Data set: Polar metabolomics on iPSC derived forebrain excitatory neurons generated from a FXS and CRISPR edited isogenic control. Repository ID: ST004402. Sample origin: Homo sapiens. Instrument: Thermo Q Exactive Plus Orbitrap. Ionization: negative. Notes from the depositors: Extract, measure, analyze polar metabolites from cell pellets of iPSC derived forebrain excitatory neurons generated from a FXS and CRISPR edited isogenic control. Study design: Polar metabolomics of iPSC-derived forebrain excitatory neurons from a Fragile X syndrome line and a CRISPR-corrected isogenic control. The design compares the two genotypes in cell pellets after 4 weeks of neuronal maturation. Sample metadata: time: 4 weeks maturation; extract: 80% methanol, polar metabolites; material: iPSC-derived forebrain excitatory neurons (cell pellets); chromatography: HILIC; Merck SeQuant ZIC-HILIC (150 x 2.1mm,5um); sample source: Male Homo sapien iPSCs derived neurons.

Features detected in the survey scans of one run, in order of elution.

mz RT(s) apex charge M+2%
281.031 576 2.1e5 - -
394.068 576 1.7e5 - -
157.013 576 9.0e4 - -
167.996 576 8.7e4 - -
400.990 576 6.5e4 - -
209.030 576 5.5e4 - -
306.077 576 5.3e4 - -
259.971 576 1.7e5 - -
314.958 576 7.9e4 - -
411.024 576 4.7e4 - -
297.956 576 3.9e4 - -
312.994 576 3.8e4 - -
357.948 577 8.8e4 - -
139.006 577 7.2e4 - -
261.029 577 6.1e4 - -
332.969 577 3.5e4 - -
141.008 577 3.5e4 - -
298.002 577 3.3e4 - -
229.012 578 1.2e5 1 -
298.998 578 8.7e4 - -
259.013 578 8.2e4 - -
335.966 578 5.1e4 - -
421.066 579 6.9e4 1 -
672.940 581 4.0e4 - -
219.978 582 1.6e5 - -
194.936 582 1.4e5 - -
176.925 582 1.1e5 - -
152.001 582 1.1e5 - -
167.001 582 7.0e4 - -
194.996 582 4.1e4 - -
267.066 582 4.1e4 - -
249.150 582 3.6e4 - -
651.880 582 3.2e4 - -
96.937 583 2.0e5 - -
96.963 583 1.6e5 - -
280.036 583 8.0e4 - -
194.918 583 6.2e4 - -
531.920 583 5.8e4 - -
138.970 583 3.3e4 - -
244.084 583 3.2e4 - -
78.935 585 1.2e5 - -
457.889 585 1.2e5 1 -
136.949 585 1.1e5 - -
433.943 585 7.2e4 - -
78.980 586 1.5e5 - -
152.926 586 1.1e5 - -
308.058 586 1.0e5 - -
95.013 586 5.7e4 - -
475.990 586 3.2e4 - -
356.999 586 5.8e4 - -
333.059 587 1.8e5 1 -
135.017 587 7.4e4 - -
94.037 587 4.4e4 - -
255.913 587 3.8e4 1 -
257.239 587 3.6e4 - -
378.013 588 3.2e4 - -
236.902 589 2.4e5 - -
97.972 589 1.9e5 - -
78.935 589 1.1e5 - -
78.964 589 1.1e5 - -
96.980 589 8.3e4 - -
79.962 589 4.5e4 - -
513.823 589 4.4e4 - -
314.893 589 3.8e4 - -
232.893 589 3.6e4 - -
244.059 589 3.5e4 - -
96.973 590 2.4e5 - -
182.996 590 2.2e5 - -
316.869 590 1.3e5 - -
71.012 590 1.2e5 - -
177.939 590 9.3e4 - -
221.060 590 6.9e4 - -
141.018 590 5.8e4 - -
428.847 590 5.4e4 - -
277.033 590 4.7e4 - -
135.030 590 3.7e4 - -
274.181 590 3.5e4 - -
652.757 591 3.1e4 1 -
416.842 592 7.3e4 - -
294.928 592 7.2e4 - -
181.059 592 7.1e4 - -
534.805 592 6.5e4 - -
200.057 592 5.2e4 - -
169.051 592 4.3e4 - -
335.879 592 3.8e4 - -
176.046 592 3.7e4 - -
398.886 592 5.5e4 - -
118.950 593 1.4e5 - -
416.851 593 8.9e4 - -
127.003 593 7.2e4 - -
317.058 593 5.6e4 - -
194.858 593 5.3e4 - -
211.073 593 5.3e4 - -
684.831 593 4.1e4 - -
96.985 593 3.6e4 - -
97.028 593 3.5e4 - -
586.855 593 8.0e4 - -
488.878 595 1.5e5 - -
415.846 595 1.4e5 - -
96.999 595 1.3e5 - -
194.938 595 1.3e5 - -
136.961 595 9.2e4 - -
125.023 595 8.0e4 - -
78.964 595 7.9e4 - -
298.859 595 5.4e4 - -
219.014 595 5.2e4 - -
151.050 595 3.9e4 - -
96.958 596 2.0e5 - -
198.917 596 1.6e5 - -
412.870 596 1.2e5 - -
436.828 596 1.2e5 - -
280.068 596 5.2e4 - -
86.939 596 3.8e4 - -
103.039 596 3.4e4 - -
225.061 596 9.1e4 - -
610.801 598 1.2e5 1 5
165.018 598 8.9e4 - -
510.861 598 4.4e4 - -
117.074 598 4.0e4 - -
151.039 599 4.5e4 - -
250.057 599 3.8e4 - -
514.825 599 3.7e4 - -
156.056 600 7.4e4 - -
289.033 600 4.4e4 - -
153.030 600 3.2e4 - -
129.018 600 3.1e4 - -
149.008 602 1.4e5 - -
104.024 602 6.4e4 - -
259.013 602 6.4e4 - -
126.055 602 4.4e4 - -
96.975 603 7.3e4 - -
437.177 603 3.3e4 - -
286.969 603 3.1e4 - -
96.965 605 2.3e5 - -
137.939 605 1.2e5 - -
194.937 605 9.9e4 - -
560.141 605 4.4e4 1 -
526.824 605 4.0e4 - -
129.038 605 3.1e4 - -
426.023 605 7.6e4 - -
421.066 606 1.7e5 - -
207.014 606 7.8e4 - -
97.000 606 6.9e4 - -
361.089 606 5.7e4 - -
527.957 608 9.6e4 - -
265.148 608 5.7e4 - -
196.012 608 5.6e4 - -
176.943 608 5.5e4 - -
154.981 608 3.5e4 - -
128.071 608 3.3e4 - -
412.883 608 1.9e5 - -
311.169 609 1.2e5 1 -
356.955 609 4.7e4 - -
282.020 609 4.2e4 - -
158.054 609 4.0e4 - -
165.040 609 4.0e4 - -
263.475 609 4.1e4 - -
93.008 611 2.5e5 - -
213.089 611 1.5e5 - -
158.046 611 1.5e5 - -
94.003 611 1.3e5 - -
117.020 611 1.3e5 - -
325.184 611 1.2e5 - -
152.046 611 1.0e5 - -
155.035 611 1.0e5 - -
200.094 611 1.0e5 - -
120.019 611 9.2e4 - -
160.062 611 8.7e4 - -
143.035 611 8.2e4 - -
169.051 611 8.2e4 - -
139.006 611 8.1e4 - -
134.071 611 7.9e4 - -
191.057 611 7.7e4 - -
178.061 611 7.6e4 - -
162.078 611 7.3e4 - -
339.200 611 6.8e4 - -
164.082 611 6.7e4 - -
76.003 611 6.7e4 - -
165.077 611 6.0e4 - -
78.955 611 5.9e4 - -
151.062 611 5.8e4 - -
258.978 611 5.7e4 - -
137.046 611 5.6e4 - -
162.030 611 5.5e4 - -
149.035 611 5.4e4 - -
176.057 611 5.2e4 - -
115.029 611 4.8e4 - -
215.093 611 4.5e4 - -
123.030 611 4.4e4 - -
84.019 611 4.4e4 - -
177.041 611 4.4e4 - -
188.093 611 4.2e4 - -
172.070 611 4.1e4 - -
79.029 611 4.0e4 - -
126.030 611 3.9e4 - -
108.032 611 3.9e4 - -
100.003 611 3.6e4 - -
197.057 611 3.3e4 - -
189.041 611 3.2e4 - -
144.066 611 3.2e4 - -
72.992 611 3.1e4 - -
625.948 611 3.9e4 - -
403.999 612 6.1e4 - -
96.999 612 5.5e4 - -
423.162 612 5.4e4 1 -
135.049 612 4.4e4 - -
165.018 612 3.8e4 - -
396.054 614 1.9e5 1 7
178.883 614 1.1e5 - -
409.146 614 4.6e4 1 -
317.099 614 4.5e4 - -
151.039 614 3.3e4 - -
462.060 615 9.5e4 1 -
297.153 615 5.3e4 - -
132.029 615 4.7e4 - -
189.051 615 4.0e4 - -
235.074 615 3.1e4 - -
306.077 615 3.5e4 - -
484.042 615 3.2e4 - -
96.965 616 1.2e5 - -
272.089 616 1.0e5 - -
89.013 616 9.2e4 - -
96.966 616 8.9e4 - -
172.051 616 6.4e4 - -
197.894 616 4.6e4 - -
190.061 616 4.2e4 - -
151.075 616 3.6e4 - -
386.064 616 3.5e4 - -
228.089 618 1.3e5 - -
182.046 618 8.4e4 - -
179.019 618 6.7e4 - -
224.094 618 6.2e4 - -
230.068 618 5.3e4 - -
244.084 618 4.8e4 - -
251.105 618 4.1e4 - -
220.084 618 4.0e4 - -
222.078 618 3.8e4 - -
119.034 618 3.7e4 - -
246.100 618 3.7e4 - -
268.096 618 3.4e4 - -
259.022 619 1.8e5 - -
241.012 619 1.5e5 - -
357.000 619 3.9e4 - -
94.971 619 3.8e4 - -
257.116 621 4.5e4 - -
338.989 621 3.9e4 - -
227.068 621 3.8e4 - -
227.105 621 3.4e4 - -
96.008 622 2.4e5 - -
425.081 624 7.0e4 1 -
545.103 624 4.3e4 1 -
78.955 624 4.3e4 - -
96.976 624 4.2e4 - -
130.032 625 1.3e5 - -
607.175 625 5.8e4 - -
286.070 625 3.6e4 - -
521.021 625 9.8e4 1 -
325.065 627 1.3e5 1 -
151.037 627 1.3e5 - -
226.035 627 6.8e4 - -
192.066 627 5.5e4 - -
75.771 627 4.1e4 - -
540.994 627 3.6e4 - -
423.043 627 1.5e5 1 -
629.276 627 7.7e4 1 -
160.062 628 1.2e5 - -
165.077 628 1.0e5 - -
132.019 628 9.3e4 - -
241.083 628 8.9e4 - -
205.073 628 8.9e4 - -
104.024 628 8.8e4 - -
237.089 628 8.3e4 - -
76.003 628 8.2e4 - -
98.035 628 7.9e4 - -
615.260 628 7.6e4 - -
162.030 628 7.6e4 - -
118.003 628 7.1e4 - -
230.104 628 7.0e4 - -
84.019 628 6.1e4 - -
223.073 628 5.9e4 - -
79.029 628 5.7e4 - -
232.084 628 4.8e4 - -
167.057 628 4.5e4 - -
252.100 628 4.3e4 - -
72.008 628 4.3e4 - -
95.060 628 3.8e4 - -
234.099 628 3.7e4 - -
259.095 628 3.6e4 - -
231.088 628 3.5e4 - -
229.073 628 3.5e4 - -
248.079 628 3.5e4 - -
257.078 628 3.3e4 - -
271.095 628 3.2e4 - -
96.999 628 3.1e4 - -
643.291 628 4.4e4 1 -
618.997 628 4.2e4 - -
543.003 628 3.2e4 - -
569.239 628 3.2e4 1 -
421.066 630 2.2e5 1 -
461.027 630 7.3e4 1 -
443.017 631 1.2e5 - -
489.077 631 7.7e4 1 -
184.985 633 2.3e5 - -
94.971 633 3.6e4 - -
440.133 634 4.6e4 - -
178.939 634 4.2e4 - -
144.019 634 3.6e4 - -
126.019 634 3.2e4 - -
226.084 634 3.1e4 - -
209.030 635 1.1e5 - -
197.894 635 5.0e4 - -
118.997 635 4.2e4 - -
271.057 637 1.9e5 1 -
117.020 637 1.5e5 - -
94.003 637 1.4e5 - -
134.071 637 1.1e5 - -
189.041 637 4.7e4 - -
387.045 637 4.0e4 - -
108.032 637 3.8e4 - -
197.083 637 3.8e4 - -
126.030 637 3.7e4 - -
170.996 638 2.2e5 - -
336.888 638 1.4e5 - -
96.965 638 6.1e4 - -
314.881 638 5.7e4 - -
423.162 639 3.7e4 - -
98.966 640 1.4e5 - -
103.002 640 6.0e4 - -
96.972 640 5.7e4 - -
117.074 640 4.1e4 - -
434.852 640 4.0e4 1 -
394.847 640 3.2e4 - -
434.864 640 1.1e5 - -
117.019 641 1.3e5 - -
532.843 641 5.7e4 - -
78.955 641 4.3e4 - -
454.839 641 3.9e4 - -
144.066 641 3.2e4 - -
554.824 643 3.1e4 - -
338.067 643 2.0e5 1 3
96.971 644 4.4e4 - -
220.084 644 3.4e4 - -
352.968 646 1.2e5 - -
322.078 647 1.3e5 1 -
156.056 647 1.2e5 - -
174.066 647 1.1e5 - -
256.995 647 1.1e5 - -
89.013 647 9.1e4 - -
142.040 647 8.4e4 - -
199.073 647 8.4e4 - -
236.980 647 6.8e4 - -
203.057 647 6.5e4 - -
217.073 647 5.9e4 - -
356.862 647 5.1e4 - -
137.046 647 4.8e4 - -
205.035 647 4.0e4 - -
197.083 647 3.6e4 - -
450.829 647 3.2e4 - -
122.071 647 3.2e4 - -
330.871 647 3.9e4 - -
173.082 649 1.8e5 - -
183.067 649 1.3e5 - -
117.019 649 1.3e5 - -
147.030 649 1.2e5 - -
159.030 649 8.5e4 - -
170.046 649 8.4e4 - -
332.969 649 8.1e4 1 -
226.073 649 7.7e4 - -
165.040 649 7.4e4 - -
172.051 649 7.3e4 - -
185.046 649 7.2e4 - -
148.062 649 7.0e4 - -
243.100 649 6.9e4 - -
188.093 649 6.5e4 - -
147.055 649 6.5e4 - -
115.029 649 6.4e4 - -
177.041 649 6.3e4 - -
239.105 649 5.8e4 - -
242.104 649 5.8e4 - -
229.084 649 5.7e4 - -
232.084 649 5.4e4 - -
212.057 649 5.2e4 - -
189.041 649 5.1e4 - -
218.068 649 5.0e4 - -
187.073 649 4.8e4 - -
119.035 649 4.6e4 - -
246.100 649 4.5e4 - -
222.078 649 4.2e4 - -
252.100 649 4.1e4 - -
456.847 649 4.0e4 - -
227.105 649 3.5e4 - -
236.023 649 3.4e4 - -
231.089 649 3.3e4 - -
187.081 649 3.3e4 - -
238.084 649 3.1e4 - -
234.099 649 3.1e4 - -
510.990 650 1.2e5 1 -
135.970 650 4.9e4 - -
126.055 650 4.6e4 - -
254.977 650 4.2e4 - -
